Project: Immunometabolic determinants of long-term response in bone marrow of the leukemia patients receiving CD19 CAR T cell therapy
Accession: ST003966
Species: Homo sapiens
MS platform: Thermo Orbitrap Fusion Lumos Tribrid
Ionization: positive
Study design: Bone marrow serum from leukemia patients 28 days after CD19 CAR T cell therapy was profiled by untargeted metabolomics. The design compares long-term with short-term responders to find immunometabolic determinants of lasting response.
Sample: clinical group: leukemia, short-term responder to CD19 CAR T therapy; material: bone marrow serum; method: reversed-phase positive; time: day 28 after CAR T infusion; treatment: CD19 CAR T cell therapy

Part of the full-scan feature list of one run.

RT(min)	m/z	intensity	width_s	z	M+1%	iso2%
6.55	503.1579	1.3e6	3	1	24	24
6.55	264.0414	1.3e6	3	2	28	-
6.55	449.0650	1.3e6	2	2	36	-
6.55	255.0361	1.1e6	3	-	-	-
6.55	156.0111	1.1e6	2	-	-	-
6.55	120.0807	9.6e5	2	1	13	-
6.55	108.0444	7.8e5	2	-	-	-
6.55	190.0976	7.6e5	2	-	-	-
6.56	577.1848	6.6e6	2	1	34	7
6.56	475.1492	4.7e6	3	-	-	-
6.56	296.0702	2.1e6	2	-	-	-
6.56	468.0470	1.5e6	2	-	-	-
6.56	200.2009	1.3e6	5	1	16	-
6.56	451.2149	1.3e6	2	-	-	-
6.56	429.2331	1.2e6	2	-	-	-
6.57	759.8438	1.7e6	3	2	71	-
6.57	651.2983	1.1e6	2	1	31	-
6.58	842.8112	6.6e6	2	-	-	-
6.58	843.0117	6.3e6	2	-	-	-
6.58	842.6111	5.3e6	2	1	22	-
6.58	702.1769	4.7e6	2	1	39	-
6.58	843.2118	4.5e6	2	-	-	-
6.58	842.4102	2.5e6	2	1	84	-
6.58	113.9636	2.1e6	9	-	-	-
6.58	602.2965	2.1e6	2	-	-	-
6.58	602.4397	2.0e6	2	-	-	-
6.58	602.5824	1.6e6	3	-	-	-
6.58	1053.2617	1.5e6	2	2	70	-
6.58	1053.0104	1.4e6	2	2	104	-
6.58	602.0098	9.2e5	2	-	-	-
6.60	1091.4254	1.5e6	3	1	56	-
6.61	465.1939	3.8e6	2	1	23	-
6.61	307.1403	3.0e6	3	1	15	-
6.61	488.2699	2.7e6	2	1	23	-
6.61	443.2123	1.6e6	3	-	-	-
6.62	459.2800	1.9e6	2	1	23	-
6.62	481.2618	1.2e6	3	-	-	-
6.63	162.9981	3.9e6	37	-	-	-
6.63	128.9507	1.4e6	5	-	-	-
6.63	334.0468	1.1e6	3	-	-	-
6.64	113.9636	2.2e6	10	-	-	-
6.64	153.9978	1.2e6	46	-	-	-
6.64	138.9860	7.8e5	12	-	-	-
6.65	134.0600	2.4e6	4	1	9	-
6.66	473.2590	1.5e6	2	-	-	-
6.66	495.2409	1.4e6	2	1	23	-
6.66	169.0859	1.1e6	10	1	9	-
6.66	518.3169	9.7e5	2	-	-	-
6.66	318.1912	9.7e5	6	1	15	-
6.66	360.1012	7.8e5	3	-	-	-
6.67	120.0807	4.7e6	2	1	7	-
6.67	126.0913	2.0e6	12	-	-	-
6.67	344.1062	1.9e6	3	1	18	-
6.67	829.3355	9.7e5	2	1	47	-
6.67	218.2116	7.9e5	3	-	-	-
6.68	362.1169	3.0e6	3	-	-	-
6.68	214.0532	9.0e5	2	-	-	-
6.69	597.7675	4.3e6	2	2	52	-
6.69	1194.5251	1.5e6	2	1	62	-
6.69	921.4301	1.2e6	2	1	52	-
6.70	240.1806	6.6e6	3	1	10	-
6.70	245.1361	2.4e6	3	-	-	-
6.70	525.7406	1.7e6	2	2	47	-
6.70	223.1542	1.5e6	3	-	-	-
6.70	268.2119	1.2e6	3	-	-	-
6.70	556.7042	8.6e5	2	2	51	-
6.71	509.2204	2.4e6	2	1	24	-
6.71	1107.4938	1.5e6	2	1	47	-
6.71	532.2965	1.3e6	2	-	-	-
6.71	503.3064	1.1e6	3	1	31	-
6.71	487.2385	9.6e5	2	-	-	-
6.71	525.2882	8.9e5	2	-	-	-
6.71	554.2513	8.0e5	2	2	49	-
6.72	251.1754	6.2e6	3	1	13	-
6.72	285.0058	1.3e6	3	-	-	-
6.72	128.9507	1.3e6	4	-	-	-
6.72	283.0077	1.2e6	3	-	-	-
6.74	534.3120	5.7e6	3	1	24	-
6.74	1309.5522	1.9e6	3	1	61	26
6.74	539.2674	9.7e5	3	-	-	-
6.74	666.2711	9.2e5	3	2	71	-
6.74	467.1307	7.8e5	2	-	-	-
6.75	260.1857	3.6e6	2	1	14	-
6.75	470.1921	2.2e6	2	1	33	-
6.76	249.1962	4.6e6	2	1	19	-
6.76	126.1364	1.0e6	4	-	-	-
6.76	154.9902	7.9e5	56	-	-	-
6.78	564.3588	5.3e6	2	1	27	-
6.78	430.2436	1.5e6	2	-	-	-
6.78	518.2131	1.4e6	2	-	-	-
6.78	125.9862	1.3e6	5	-	-	-
6.78	128.9507	1.2e6	6	-	-	-
6.78	372.2591	1.0e6	4	1	21	-
6.79	472.1019	5.9e6	3	1	20	-
6.79	548.2913	5.1e6	2	1	23	6
6.79	211.1441	3.5e6	3	1	10	-
6.79	489.1285	3.3e6	3	1	23	-
6.79	494.0840	1.9e6	3	-	-	-
6.79	553.2466	1.3e6	2	1	27	-
6.79	454.0915	9.6e5	3	-	-	-
6.80	971.3730	2.5e6	2	1	45	12
6.80	486.1907	1.6e6	2	2	52	-
6.80	304.2121	1.2e6	2	-	-	-
6.81	425.0838	1.3e6	2	-	-	-
6.81	376.0962	7.9e5	3	-	-	-
6.82	578.3381	3.1e6	3	1	24	-
6.82	742.3042	2.6e6	3	1	39	-
6.82	439.0993	1.7e6	2	1	20	-
6.82	358.0856	1.2e6	3	-	-	-
6.82	455.0943	8.1e5	3	-	-	-
6.84	126.1364	9.9e5	3	-	-	-
6.85	608.3851	3.3e6	2	1	26	-
6.85	143.0396	1.2e6	10	-	-	-
6.85	145.0352	9.4e5	27	-	-	-
6.86	113.9636	2.1e6	6	-	-	-
6.86	284.2069	1.9e6	2	1	10	-
6.86	128.9507	1.4e6	4	-	-	-
6.86	125.9862	1.3e6	5	-	-	-
6.87	592.3175	2.3e6	2	1	26	-
6.87	126.0913	1.7e6	3	-	-	-
6.88	761.3822	2.3e6	2	1	39	-
6.88	416.2855	8.1e5	5	1	23	-
6.89	857.3303	2.0e6	3	1	42	10
6.89	211.1441	1.1e6	3	-	-	-
6.89	429.1694	9.9e5	3	2	44	-
6.90	622.3643	1.6e6	2	1	25	-
6.90	125.9862	1.4e6	4	-	-	-
6.90	178.2886	7.7e5	4	-	-	-
6.91	158.9613	5.9e6	59	-	-	-
6.91	217.1048	8.7e5	52	-	-	-
6.92	549.1903	1.7e6	2	1	28	-
6.92	652.4118	1.2e6	2	1	33	-
6.93	126.0913	1.5e6	3	-	-	-
6.93	126.1364	9.4e5	6	-	-	-
6.95	484.1163	3.8e6	2	1	20	-
6.95	347.2040	9.8e5	6	1	16	-
6.95	123.0804	9.8e5	42	-	-	-
6.95	342.2487	7.7e5	6	1	19	-
6.96	145.0352	1.1e6	3	-	-	-
6.96	325.2223	8.1e5	6	1	18	-
6.96	113.9636	2.1e6	7	-	-	-
6.96	180.0479	1.9e6	2	-	-	-
6.96	368.1040	1.6e6	2	1	16	-
6.96	125.9862	1.3e6	2	-	-	-
6.96	168.1019	1.2e6	2	-	-	-
6.96	151.0992	1.2e6	2	-	-	-
6.96	139.0754	1.2e6	3	-	-	-
6.96	149.0710	1.1e6	2	-	-	-
6.96	136.0757	1.0e6	2	1	13	-
6.97	355.1224	5.4e6	5	1	17	4
6.97	186.9563	1.7e6	58	-	-	-
6.97	237.1485	1.5e6	3	1	19	-
6.97	540.1535	1.1e6	3	-	-	-
6.97	166.0862	9.1e5	3	1	14	-
6.97	601.2661	8.9e5	3	1	39	-
6.97	460.3119	8.4e5	4	1	33	-
6.97	122.0964	7.7e5	43	-	-	-
6.99	126.0913	1.3e6	3	-	-	-
7.00	126.1364	9.3e5	3	-	-	-
7.01	270.0544	1.2e6	2	-	-	-
7.03	1325.5257	3.4e6	3	1	75	28
7.03	682.2411	2.0e6	3	2	60	-
7.03	689.7238	1.3e6	3	2	124	-
7.04	239.0915	1.5e6	2	-	-	-
7.04	793.4080	1.3e6	3	3	147	-
7.04	674.2554	8.8e5	3	2	84	-
7.04	694.2312	7.7e5	3	2	76	-
7.05	330.1272	5.2e6	3	1	18	-
7.05	113.9636	1.9e6	14	-	-	-
7.05	128.9507	1.3e6	14	-	-	-
7.05	386.2749	1.3e6	6	1	24	-
7.05	169.9773	1.3e6	49	-	-	-
7.06	126.0913	1.4e6	4	-	-	-
7.07	542.1492	2.5e6	3	1	26	-
7.08	378.1118	8.6e5	3	-	-	-
7.09	799.1026	2.7e6	2	-	-	-
7.09	312.0651	2.2e6	2	-	-	-
7.09	206.0812	1.7e6	3	1	12	-
7.09	959.1218	1.3e6	2	-	-	-
7.09	251.1854	9.8e5	5	-	-	-
7.09	254.0736	8.2e5	2	-	-	-
7.09	959.3218	7.9e5	3	-	-	-
7.10	717.7598	4.8e6	2	2	56	-
7.10	709.7757	4.2e6	2	2	74	-
7.10	1396.5626	3.9e6	3	1	76	29
7.10	725.2422	2.5e6	3	2	143	-
7.10	273.1673	2.0e6	5	1	12	-
7.10	799.4368	1.6e6	3	-	-	-
7.10	729.7496	1.5e6	2	2	59	-
7.10	798.9355	1.5e6	2	3	152	-
7.10	126.0913	1.4e6	27	-	-	-
7.10	958.7214	1.1e6	2	-	-	-
7.10	958.9213	1.1e6	2	-	-	-
7.10	720.7441	9.0e5	3	2	62	-
7.10	720.7702	8.0e5	2	2	51	-
7.10	799.7704	7.8e5	2	-	-	-
7.12	359.1425	5.5e6	2	1	17	9
7.12	430.3011	1.6e6	5	1	19	-
7.13	126.1364	1.0e6	30	-	-	-
7.14	301.1184	1.1e6	5	-	-	-
7.15	227.0759	2.9e6	2	-	-	-
7.15	125.9862	1.2e6	10	-	-	-
7.15	178.2900	9.0e5	3	-	-	-
7.15	645.3134	8.0e5	2	-	-	-
7.16	218.2116	1.3e6	3	-	-	-
7.18	530.1492	8.7e5	2	-	-	-
7.19	474.3271	1.2e6	5	-	-	-
7.21	299.1173	1.4e6	6	-	-	-
7.22	650.7151	5.3e6	2	2	60	-
7.22	646.7103	4.6e6	2	2	57	-
7.22	646.2078	3.5e6	2	-	-	-
7.22	178.2889	2.2e6	4	-	-	-
7.22	1260.4763	2.1e6	2	1	77	-
7.22	630.7373	1.9e6	2	2	62	-
7.22	1255.5216	1.8e6	2	-	-	-
7.22	631.7336	1.7e6	2	-	-	-
7.22	642.2353	1.0e6	2	-	-	-
7.23	133.0757	2.1e6	3	-	-	-
7.23	196.5199	8.1e5	4	-	-	-
7.24	147.0790	6.5e6	3	1	8	-
7.24	148.0869	3.8e6	2	-	-	-
7.24	188.0818	3.6e6	3	-	-	-
7.24	146.0711	3.5e6	2	-	-	-
7.24	174.0219	3.4e6	3	-	-	-
7.24	408.5451	3.1e6	3	2	50	-
7.24	1016.2082	3.1e6	3	-	-	-
7.24	292.0153	2.8e6	4	-	-	-
7.24	391.5703	2.7e6	3	-	-	-
7.24	194.0382	2.0e6	3	-	-	-
7.24	343.0859	2.0e6	2	-	-	-
7.24	178.2868	1.8e6	3	-	-	-
7.24	273.0330	1.6e6	3	-	-	-
7.24	551.0763	1.5e6	3	-	-	-
7.24	187.5334	1.4e6	4	-	-	-
7.24	563.0310	1.2e6	3	-	-	-
7.24	597.0071	1.2e6	3	-	-	-
7.24	189.0897	1.2e6	2	-	-	-
7.24	196.5387	1.1e6	4	-	-	-
7.24	112.9149	1.0e6	2	-	-	-
7.24	179.5446	8.9e5	4	-	-	-
7.24	257.0514	8.6e5	3	-	-	-
7.24	567.0433	8.5e5	2	-	-	-
7.24	119.0604	8.0e5	3	-	-	-
7.24	545.0585	7.7e5	4	-	-	-
7.25	407.5450	2.9e6	2	-	-	-
7.25	361.9921	2.2e6	5	-	-	-
7.25	599.0075	1.9e6	3	1	31	49
7.25	813.0745	1.8e6	2	-	-	-
7.25	560.0226	1.7e6	3	-	-	-
7.25	176.0255	1.5e6	3	-	-	-
7.25	409.5437	1.4e6	2	-	-	-
7.25	370.9868	1.4e6	4	-	-	-
7.25	561.0294	1.4e6	3	-	-	-
7.25	281.0187	1.3e6	3	-	-	-
7.25	195.5195	1.1e6	4	-	-	-
7.25	249.7670	1.1e6	3	-	-	-
7.25	282.0380	1.0e6	3	-	-	-
7.25	285.0226	9.1e5	3	-	-	-
7.25	361.2198	9.1e5	6	-	-	-
7.25	185.0306	8.2e5	4	-	-	-
7.27	570.1462	2.0e6	3	-	-	-
7.27	524.1587	1.8e6	2	-	-	-
7.28	591.3177	4.6e6	3	1	36	-
7.28	518.3532	9.6e5	5	1	32	-
7.28	146.0601	9.0e5	2	-	-	-
7.29	162.9981	2.4e6	7	-	-	-
7.30	868.3775	1.2e6	2	-	-	-
7.30	926.3360	1.1e6	2	-	-	-
7.30	400.2906	8.2e5	6	-	-	-
7.30	992.2152	7.7e5	3	-	-	-
7.30	926.2690	7.7e5	3	-	-	-
7.30	992.4280	7.6e5	3	-	-	-
7.31	926.2023	8.7e5	2	-	-	-
7.31	301.1187	7.8e5	3	-	-	-
7.32	808.3827	2.3e6	2	3	80	-
7.32	556.1309	1.3e6	2	-	-	-
7.33	225.0604	2.4e6	3	-	-	-
7.34	127.0353	2.3e6	3	-	-	-
7.34	167.0855	1.4e6	2	-	-	-
7.36	310.2015	1.4e6	5	-	-	-
7.37	163.1328	5.6e6	4	-	-	-
7.37	185.1149	2.6e6	3	-	-	-
7.37	107.0702	9.9e5	3	-	-	-
7.38	462.5749	5.4e6	2	-	-	-
7.38	653.0599	3.5e6	2	-	-	-
7.38	315.0437	2.9e6	2	-	-	-
7.38	404.0028	2.5e6	3	-	-	-
7.38	198.0210	2.2e6	2	-	-	-
7.38	178.2896	2.0e6	3	-	-	-
7.38	197.0306	1.9e6	3	-	-	-
7.38	412.9977	1.8e6	3	-	-	-
7.38	134.0600	1.8e6	2	-	-	-
7.38	188.0254	1.8e6	3	-	-	-
7.38	444.3168	1.2e6	6	-	-	-
7.38	376.0078	9.1e5	2	-	-	-
7.41	167.0855	2.3e6	2	-	-	-
7.44	488.3431	1.3e6	6	-	-	-
7.45	401.1531	2.8e6	2	-	-	-
7.45	794.2216	2.6e6	4	-	-	-
7.45	992.3365	1.5e6	4	-	-	-
7.45	934.6105	8.3e5	3	-	-	-
7.45	992.9616	8.1e5	5	-	-	-
7.46	835.9683	4.8e6	2	-	-	-
7.46	794.2706	4.3e6	5	-	-	-
7.46	882.4115	3.8e6	3	-	-	-
7.46	934.0820	3.7e6	2	-	-	-
7.46	934.2586	3.7e6	3	-	-	-
7.46	836.0739	3.4e6	2	-	-	-
7.46	836.0208	3.4e6	3	-	-	-
7.46	882.1883	2.9e6	3	3	125	-
7.46	934.1403	2.8e6	3	-	-	-
7.46	835.8109	2.8e6	3	-	-	-
7.46	934.3164	2.7e6	4	-	-	-
7.46	992.3990	2.7e6	2	-	-	-
7.46	992.5855	2.6e6	3	-	-	-
7.46	882.3560	2.6e6	3	-	-	-
7.46	794.3716	2.6e6	3	-	-	-
7.46	992.7135	2.5e6	2	-	-	-
7.46	836.1804	2.4e6	2	-	-	-
7.46	992.6506	2.3e6	2	-	-	-
7.46	1058.6915	2.3e6	4	-	-	-
7.46	794.0707	2.3e6	2	-	-	-
7.46	992.5235	2.2e6	3	-	-	-
7.46	882.2431	2.1e6	2	-	-	-
7.46	756.4964	2.0e6	3	-	-	-
7.46	836.1274	2.0e6	2	-	-	-
7.46	756.6398	2.0e6	2	-	-	-
7.46	794.4216	2.0e6	3	-	-	-
7.46	756.4480	1.9e6	3	-	-	-
7.46	934.3758	1.8e6	3	-	-	-
7.46	934.0230	1.8e6	2	-	-	-
7.46	722.0646	1.7e6	3	-	-	-
7.46	934.4336	1.7e6	3	-	-	-
7.46	992.2733	1.6e6	2	2	105	-
7.46	756.5449	1.6e6	4	-	-	-
7.46	882.1320	1.6e6	4	3	174	-
7.46	756.3999	1.6e6	3	-	-	-
7.46	1058.4235	1.2e6	3	-	-	-
7.46	1134.2406	1.1e6	3	-	-	-
7.46	882.0758	1.1e6	2	2	121	-
7.46	1134.0973	8.5e5	3	-	-	-
7.46	933.9637	7.9e5	3	-	-	-
7.47	882.3001	3.2e6	2	-	-	-
7.47	794.1705	3.2e6	2	-	-	-
7.47	835.9158	2.8e6	4	-	-	-
7.47	835.8633	2.4e6	3	-	-	-
7.47	794.3211	2.3e6	3	-	-	-
7.47	1058.8241	2.2e6	3	-	-	-
7.47	992.4618	2.0e6	3	-	-	-
7.47	836.2331	1.8e6	3	-	-	-
7.47	1058.8922	1.3e6	3	-	-	-
7.47	1134.4546	1.1e6	2	-	-	-
7.47	722.1569	7.7e5	3	-	-	-
7.48	1058.7567	1.0e6	4	-	-	-
7.49	934.2000	1.9e6	5	-	-	-
7.49	111.0202	9.7e5	27	-	-	-
7.50	310.2016	4.2e6	3	-	-	-
7.51	1104.6374	3.1e6	3	-	-	-
7.51	755.8488	1.8e6	3	-	-	-
7.51	1104.4138	1.7e6	2	3	130	-
7.52	919.7808	6.1e6	3	-	-	-
7.52	804.8093	6.1e6	4	2	58	-
7.52	805.1854	5.6e6	5	-	-	-
7.52	1105.7593	4.3e6	3	3	173	-
7.52	920.0679	4.1e6	5	-	-	-
7.52	1242.4649	3.8e6	3	-	-	-
7.52	664.3600	3.8e6	3	-	-	-
7.52	1242.5884	3.4e6	3	-	-	-
7.52	1104.8608	3.1e6	2	-	-	-
7.52	1242.7160	2.9e6	3	-	-	-
7.52	920.2105	2.6e6	5	-	-	-
7.52	715.7208	2.2e6	3	-	-	-
7.52	834.9502	2.1e6	3	-	-	-
7.52	1242.3404	2.0e6	2	2	151	-
7.52	603.9645	2.0e6	5	-	-	-
7.53	919.9242	6.2e6	3	-	-	-
7.53	663.7588	6.1e6	3	2	100	-
7.53	288.2173	6.0e6	2	-	-	-
7.53	830.3239	5.4e6	4	-	-	-
7.53	829.3212	5.0e6	4	-	-	-
7.53	603.6911	4.9e6	3	-	-	-
7.53	919.6377	4.1e6	3	-	-	-
7.53	737.2861	4.1e6	4	1	58	-
7.53	664.4602	3.1e6	4	-	-	-
7.53	1105.5909	3.0e6	2	3	206	-
7.53	947.6515	3.0e6	5	-	-	-
7.53	804.6840	2.7e6	2	-	-	-
7.53	715.4979	2.6e6	3	3	95	-
7.53	919.4945	2.5e6	5	-	-	-
7.53	715.6092	2.5e6	5	3	83	-
7.53	603.5997	2.4e6	3	-	-	-
7.53	755.7378	2.3e6	2	-	-	-
7.53	834.6992	1.7e6	5	-	-	-
7.53	604.0553	1.6e6	2	-	-	-
7.53	920.3541	1.6e6	4	-	-	-
7.53	742.2908	1.4e6	2	-	-	-
7.54	1252.7538	6.7e6	3	-	-	-
7.54	1253.3270	6.5e6	3	-	-	-
7.54	1253.4681	4.7e6	3	-	-	-
7.54	1097.0378	4.7e6	2	-	-	-
